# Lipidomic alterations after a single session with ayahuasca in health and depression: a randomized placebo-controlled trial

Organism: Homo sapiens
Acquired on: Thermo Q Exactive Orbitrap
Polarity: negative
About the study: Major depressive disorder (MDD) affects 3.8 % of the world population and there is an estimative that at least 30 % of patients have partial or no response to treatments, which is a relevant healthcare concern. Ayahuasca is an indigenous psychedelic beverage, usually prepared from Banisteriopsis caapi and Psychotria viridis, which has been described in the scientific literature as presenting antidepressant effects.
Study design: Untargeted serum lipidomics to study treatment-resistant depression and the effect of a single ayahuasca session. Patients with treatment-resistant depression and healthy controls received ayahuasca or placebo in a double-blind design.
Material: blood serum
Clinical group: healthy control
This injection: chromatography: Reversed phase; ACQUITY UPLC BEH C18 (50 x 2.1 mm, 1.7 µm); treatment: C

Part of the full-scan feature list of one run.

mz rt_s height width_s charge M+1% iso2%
387.239 711 2.0e5 25 - - -
461.312 711 1.9e5 6 - - -
267.233 711 1.8e5 9 - - -
361.042 711 1.4e5 6 - - -
315.181 712 4.0e5 79 - - -
303.181 712 3.4e5 90 - - -
270.252 712 3.1e5 97 - - -
485.309 712 2.1e5 17 - - -
247.119 712 2.0e5 4 - - -
478.229 712 1.7e5 7 - - -
395.166 712 1.6e5 6 - - -
285.271 713 4.0e5 77 - - -
507.478 713 3.7e5 40 - - -
227.054 713 2.4e5 32 - - -
197.082 713 2.3e5 11 - - -
202.997 713 2.0e5 6 - - -
413.290 713 1.9e5 9 - - -
325.106 713 1.6e5 7 - - -
383.280 713 4.0e5 27 - - -
168.030 713 2.3e5 46 - - -
203.093 713 1.9e5 7 - - -
287.994 713 1.8e5 9 - - -
353.306 714 2.5e5 35 - - -
352.213 714 2.4e5 22 - - -
369.168 714 2.1e5 4 - - -
353.216 714 1.9e5 11 - - -
269.140 715 3.9e5 98 - - -
287.150 715 3.4e5 85 - - -
313.129 715 3.3e5 90 - - -
391.198 715 3.2e5 91 - - -
443.228 715 2.6e5 73 - - -
243.087 715 2.4e5 8 - - -
422.205 715 2.0e5 4 - - -
431.265 715 1.8e5 13 - - -
415.270 715 1.7e5 6 - - -
477.306 715 1.7e5 5 - - -
149.061 715 1.7e5 8 - - -
433.281 715 1.6e5 14 - - -
369.191 715 2.1e5 16 - - -
197.963 715 1.8e5 16 - - -
343.249 715 1.7e5 10 - - -
294.179 716 3.8e5 106 - - -
345.192 716 3.5e5 28 - - -
491.286 716 2.5e5 12 - - -
536.271 716 2.4e5 7 - - -
283.118 716 2.3e5 82 - - -
467.374 716 2.2e5 10 - - -
409.332 716 2.1e5 42 - - -
431.191 716 1.9e5 4 - - -
377.967 716 1.5e5 7 - - -
187.098 717 4.0e5 97 - - -
473.277 717 3.9e5 23 - - -
475.255 717 3.9e5 83 - - -
489.271 717 2.9e5 87 - - -
327.218 717 2.6e5 84 - - -
321.111 717 2.6e5 14 - - -
282.252 717 2.3e5 5 - - -
471.260 717 2.1e5 30 - - -
150.002 717 1.9e5 13 - - -
353.199 717 1.8e5 14 - - -
341.306 717 1.7e5 12 - - -
339.158 717 1.5e5 4 - - -
325.238 718 3.9e5 71 - - -
461.239 718 3.6e5 79 - - -
383.143 718 3.3e5 10 - - -
457.245 718 3.2e5 93 - - -
367.285 718 3.2e5 86 - - -
379.198 718 3.1e5 30 - - -
425.327 718 2.8e5 69 - - -
549.525 718 2.6e5 14 - - -
141.022 718 2.6e5 3 - - -
447.271 718 2.4e5 6 - - -
396.146 718 2.3e5 19 - - -
365.236 718 2.3e5 11 - - -
197.118 718 2.3e5 17 - - -
477.233 718 2.2e5 6 - - -
300.145 718 1.6e5 9 - - -
684.597 718 4.0e5 58 - - -
415.197 718 4.0e5 64 - - -
211.134 718 3.6e5 31 - - -
285.171 718 3.4e5 92 - - -
387.166 718 3.1e5 49 - - -
409.405 718 2.8e5 36 - - -
325.165 718 2.1e5 7 - - -
423.421 718 2.0e5 26 - - -
323.126 718 1.8e5 9 - - -
214.189 718 1.7e5 14 - - -
341.270 719 3.3e5 99 - - -
172.142 719 3.1e5 87 - - -
269.176 719 2.9e5 74 - - -
151.076 719 1.6e5 11 - - -
405.213 720 3.7e5 45 - - -
385.187 720 3.4e5 77 - - -
338.240 720 3.4e5 52 - - -
373.223 720 2.9e5 91 - - -
141.022 720 2.8e5 12 - - -
385.260 720 2.5e5 50 - - -
320.110 720 2.4e5 29 - - -
397.224 720 1.9e5 6 - - -
355.153 720 1.8e5 12 - - -
229.144 720 3.8e5 118 - - -
403.234 720 3.7e5 119 - - -
333.192 720 3.1e5 91 - - -
171.066 720 3.0e5 102 - - -
487.255 720 2.4e5 38 - - -
351.221 720 2.1e5 4 - - -
399.202 721 3.5e5 80 - - -
447.224 721 3.4e5 74 - - -
229.181 721 3.1e5 108 - - -
277.129 721 1.8e5 3 - - -
231.124 722 2.5e5 101 - - -
627.018 722 1.8e5 4 - - -
353.216 722 1.6e5 4 - - -
401.254 723 2.2e5 32 - - -
279.101 723 1.8e5 12 - - -
341.160 723 2.4e5 10 - - -
369.265 723 2.3e5 4 - - -
243.197 723 2.2e5 6 - - -
341.233 724 4.0e5 72 - - -
429.249 724 3.6e5 75 - - -
355.176 724 2.7e5 11 - - -
137.061 724 2.4e5 16 - - -
621.001 724 2.3e5 10 - - -
485.310 724 2.1e5 10 - - -
413.254 724 2.1e5 14 - - -
377.182 724 2.0e5 21 - - -
371.244 724 1.9e5 4 - - -
201.150 724 1.8e5 14 - - -
126.092 724 1.7e5 4 - - -
508.240 724 1.7e5 8 - - -
433.280 724 1.7e5 6 - - -
389.218 725 4.0e5 102 - - -
399.239 725 3.5e5 73 - - -
661.548 725 3.4e5 77 - - -
319.176 725 3.4e5 58 - - -
198.114 725 3.2e5 118 - - -
206.994 725 3.1e5 106 - - -
257.176 725 2.9e5 99 - - -
475.291 725 2.6e5 4 - - -
329.197 725 2.6e5 14 - - -
297.135 725 2.2e5 6 - - -
387.275 725 1.9e5 12 - - -
478.230 725 1.8e5 3 - - -
392.156 725 1.7e5 22 - - -
309.174 726 3.7e5 84 - - -
327.191 726 3.3e5 74 - - -
387.239 726 2.3e5 14 - - -
325.142 726 2.0e5 7 - - -
257.212 726 3.7e5 77 - - -
135.045 726 3.0e5 65 - - -
321.155 726 2.4e5 93 - - -
494.224 726 2.2e5 12 - - -
394.271 726 1.8e5 6 - - -
479.323 726 1.7e5 9 - - -
253.144 727 3.3e5 56 - - -
141.022 727 2.8e5 10 - - -
214.153 727 2.7e5 91 - - -
139.076 727 2.7e5 38 - - -
467.205 727 2.6e5 68 - - -
475.175 727 2.5e5 7 - - -
357.228 727 2.4e5 33 - - -
509.252 727 2.1e5 11 - - -
297.171 727 2.0e5 15 - - -
172.106 727 1.6e5 17 - - -
433.244 728 3.3e5 97 - - -
445.208 728 2.7e5 64 - - -
295.095 728 2.2e5 11 - - -
313.202 728 1.9e5 18 - - -
405.249 728 1.8e5 10 - - -
419.228 728 3.6e5 57 - - -
153.092 728 2.8e5 92 - - -
411.179 728 2.6e5 24 - - -
291.145 728 2.1e5 11 - - -
351.252 728 2.0e5 20 - - -
469.158 728 1.9e5 6 - - -
302.999 728 1.9e5 11 - - -
154.947 728 1.8e5 6 - - -
259.082 728 1.8e5 6 - - -
431.192 728 1.7e5 7 - - -
668.602 728 1.7e5 10 - - -
184.098 729 3.8e5 90 - - -
271.192 729 3.4e5 119 - - -
245.139 729 3.0e5 85 - - -
457.281 729 2.8e5 85 - - -
257.240 729 2.7e5 37 - - -
311.223 729 2.7e5 53 - - -
112.077 729 2.5e5 107 - - -
377.966 729 2.5e5 4 - - -
214.189 729 2.4e5 16 - - -
477.270 729 2.4e5 33 - - -
347.208 729 2.4e5 25 - - -
214.109 729 2.2e5 87 - - -
194.989 729 2.0e5 9 - - -
536.271 729 2.0e5 4 - - -
395.353 729 1.9e5 22 - - -
126.905 729 1.9e5 7 - - -
437.195 729 1.9e5 11 - - -
287.994 729 1.9e5 10 - - -
471.296 729 1.9e5 5 - - -
515.323 729 1.8e5 9 - - -
301.011 729 1.7e5 6 - - -
417.250 730 3.7e5 74 - - -
433.208 730 3.7e5 102 - - -
503.286 730 3.5e5 67 - - -
360.016 730 2.1e5 6 - - -
167.071 730 1.9e5 5 - - -
197.963 731 3.0e5 20 - - -
489.191 731 2.0e5 10 - - -
431.265 731 1.9e5 8 - - -
471.259 731 1.9e5 5 - - -
266.151 731 3.6e5 62 - - -
394.174 731 3.4e5 117 - - -
127.040 731 2.7e5 47 - - -
255.160 731 2.7e5 71 - - -
379.198 731 2.5e5 29 - - -
125.097 731 2.2e5 74 - - -
287.045 731 2.1e5 19 - - -
313.275 731 2.1e5 30 - - -
341.306 731 2.0e5 6 - - -
323.127 731 1.8e5 6 - - -
221.155 731 1.8e5 5 - - -
323.169 731 1.8e5 9 - - -
110.976 732 3.1e5 59 - - -
369.128 732 2.6e5 69 - - -
317.037 732 2.2e5 4 - - -
337.106 732 1.8e5 12 - - -
383.244 732 1.8e5 7 - - -
122.033 732 1.8e5 13 - - -
315.254 733 3.0e5 34 - - -
687.572 733 2.5e5 56 - - -
615.323 733 2.3e5 9 - - -
131.071 733 2.1e5 39 - - -
358.962 733 2.1e5 9 - - -
101.061 733 2.0e5 8 - - -
591.572 733 1.8e5 7 - - -
450.198 733 2.8e5 43 - - -
377.218 733 2.6e5 80 - - -
253.107 733 2.5e5 60 - - -
277.129 733 1.7e5 3 - - -
318.164 733 1.7e5 7 - - -
213.015 734 3.2e5 97 - - -
369.191 734 2.3e5 3 - - -
392.156 734 2.2e5 6 - - -
141.022 734 2.1e5 7 - - -
389.290 734 2.0e5 34 - - -
150.002 734 2.0e5 7 - - -
509.354 735 2.5e5 19 - - -
383.317 735 2.2e5 34 - - -
418.215 735 2.2e5 8 - - -
281.175 735 2.1e5 4 - - -
325.165 735 2.0e5 7 - - -
158.127 736 3.5e5 111 - - -
203.093 736 2.7e5 69 - - -
423.421 736 2.0e5 16 - - -
438.198 736 1.9e5 7 - - -
419.240 736 1.5e5 7 - - -
325.142 736 2.1e5 7 - - -
355.249 736 1.6e5 8 - - -
203.030 737 2.5e5 10 - - -
355.152 737 2.4e5 6 - - -
337.205 737 2.1e5 21 - - -
279.164 737 1.8e5 11 - - -
313.202 737 1.7e5 5 - - -
429.213 738 3.5e5 91 - - -
337.142 738 2.8e5 73 - - -
371.280 738 2.2e5 19 - - -
305.176 739 3.3e5 60 - - -
271.155 739 2.9e5 85 - - -
536.271 739 2.4e5 11 - - -
166.087 739 2.3e5 74 - - -
363.122 739 1.8e5 3 - - -
111.045 739 1.8e5 9 - - -
445.281 739 1.7e5 7 - - -
301.129 739 3.8e5 118 - - -
215.165 739 3.8e5 77 - - -
329.233 739 3.5e5 62 - - -
453.395 739 3.0e5 76 - - -
319.140 739 2.7e5 90 - - -
494.224 739 2.3e5 12 - - -
459.224 739 2.2e5 16 - - -
549.525 739 2.2e5 32 - - -
495.224 739 2.1e5 7 - - -
369.265 739 2.1e5 7 - - -
139.076 739 2.0e5 5 - - -
469.158 740 2.7e5 15 - - -
341.160 740 2.1e5 12 - - -
471.259 740 2.0e5 5 - - -
427.306 740 2.0e5 5 - - -
287.994 740 1.8e5 24 - - -
221.066 740 1.4e5 7 - - -
461.276 741 2.6e5 15 - - -
501.307 741 2.5e5 15 - - -
478.229 741 2.4e5 23 - - -
233.103 741 2.3e5 55 - - -
299.113 741 2.0e5 12 - - -
437.194 741 1.9e5 4 - - -
153.023 741 1.5e5 6 - - -
285.135 741 4.0e5 74 - - -
183.103 741 3.3e5 105 - - -
343.212 741 2.8e5 87 - - -
491.286 741 2.5e5 3 - - -
311.223 741 2.5e5 18 - - -
467.374 741 2.4e5 7 - - -
355.213 741 2.3e5 12 - - -
141.023 741 2.2e5 17 - - -
243.196 741 2.2e5 57 - - -
317.037 741 2.0e5 6 - - -
264.161 741 1.9e5 5 - - -
475.175 741 1.8e5 7 - - -
197.118 741 1.8e5 5 - - -
129.031 741 1.7e5 6 - - -
365.236 741 1.7e5 7 - - -
375.239 742 3.2e5 80 - - -
340.294 742 2.9e5 16 - - -
283.228 742 2.6e5 58 - - -
359.244 742 2.4e5 19 - - -
317.124 742 2.2e5 6 - - -
127.040 742 2.1e5 8 - - -
329.197 742 2.0e5 20 - - -
382.341 742 1.9e5 14 - - -
133.992 743 3.2e5 103 - - -
411.179 743 2.6e5 64 - - -
422.205 743 2.5e5 9 - - -
495.442 743 2.3e5 48 - - -
387.239 743 1.9e5 14 - - -
523.021 743 1.8e5 4 - - -
204.026 743 1.3e5 8 - - -
303.145 743 3.9e5 81 - - -
199.134 743 3.2e5 103 - - -
349.142 743 3.2e5 46 - - -
297.207 743 1.7e5 19 - - -
227.093 744 4.0e5 105 - - -
197.082 744 2.9e5 53 - - -
320.110 744 2.7e5 48 - - -
766.539 744 2.6e5 14 - - -
419.265 744 2.5e5 28 - - -
315.254 744 2.0e5 14 - - -
409.405 744 2.0e5 29 - - -
100.934 744 1.9e5 13 - - -
325.106 744 1.9e5 44 - - -
323.127 744 1.8e5 10 - - -
370.304 744 1.7e5 4 - - -
473.277 745 3.1e5 26 - - -
215.010 745 1.9e5 7 - - -
531.281 745 1.9e5 14 - - -
351.158 745 1.8e5 10 - - -
279.164 745 1.7e5 4 - - -
299.223 746 3.0e5 110 - - -
561.327 746 2.8e5 85 - - -
471.260 746 2.1e5 13 - - -
125.061 746 1.8e5 9 - - -
212.129 746 4.0e5 85 - - -
213.113 746 3.3e5 106 - - -
338.240 746 2.8e5 33 - - -
357.156 746 2.5e5 10 - - -
343.140 746 2.4e5 40 - - -
311.150 746 2.4e5 45 - - -
358.962 746 1.7e5 9 - - -
369.168 746 1.5e5 5 - - -
313.238 747 3.6e5 62 - - -
173.082 747 3.2e5 100 - - -
231.087 747 2.4e5 67 - - -
117.056 747 2.4e5 30 - - -
501.271 747 2.3e5 6 - - -
353.173 747 2.3e5 22 - - -
475.175 747 1.8e5 4 - - -
211.098 748 2.5e5 90 - - -
621.001 748 2.1e5 23 - - -
201.150 748 2.0e5 11 - - -
395.166 748 1.7e5 7 - - -
335.127 749 2.6e5 71 - - -
159.103 749 2.5e5 113 - - -
141.053 749 2.2e5 17 - - -
269.103 749 1.9e5 10 - - -
291.145 749 1.8e5 12 - - -
452.214 749 1.6e5 8 - - -
467.313 749 3.6e5 14 - - -
297.135 749 2.1e5 21 - - -
514.305 749 1.8e5 9 - - -
149.061 749 1.7e5 27 - - -
127.076 750 3.1e5 77 - - -
125.043 750 2.5e5 53 - - -
127.040 750 2.3e5 37 - - -
295.153 750 2.1e5 6 - - -
309.153 750 2.0e5 15 - - -
330.164 750 1.6e5 9 - - -
447.035 750 1.6e5 11 - - -
287.223 750 1.5e5 4 - - -
439.210 750 1.5e5 8 - - -
423.179 751 3.1e5 100 - - -
241.072 751 2.8e5 12 - - -
165.067 751 2.4e5 17 - - -
361.012 751 2.1e5 8 - - -
101.061 751 1.8e5 4 - - -
433.280 751 1.6e5 6 - - -
473.281 751 4.0e5 40 - - -
313.175 751 3.0e5 89 - - -
139.076 751 2.2e5 48 - - -
425.276 751 1.8e5 12 - - -
128.035 751 1.7e5 9 - - -
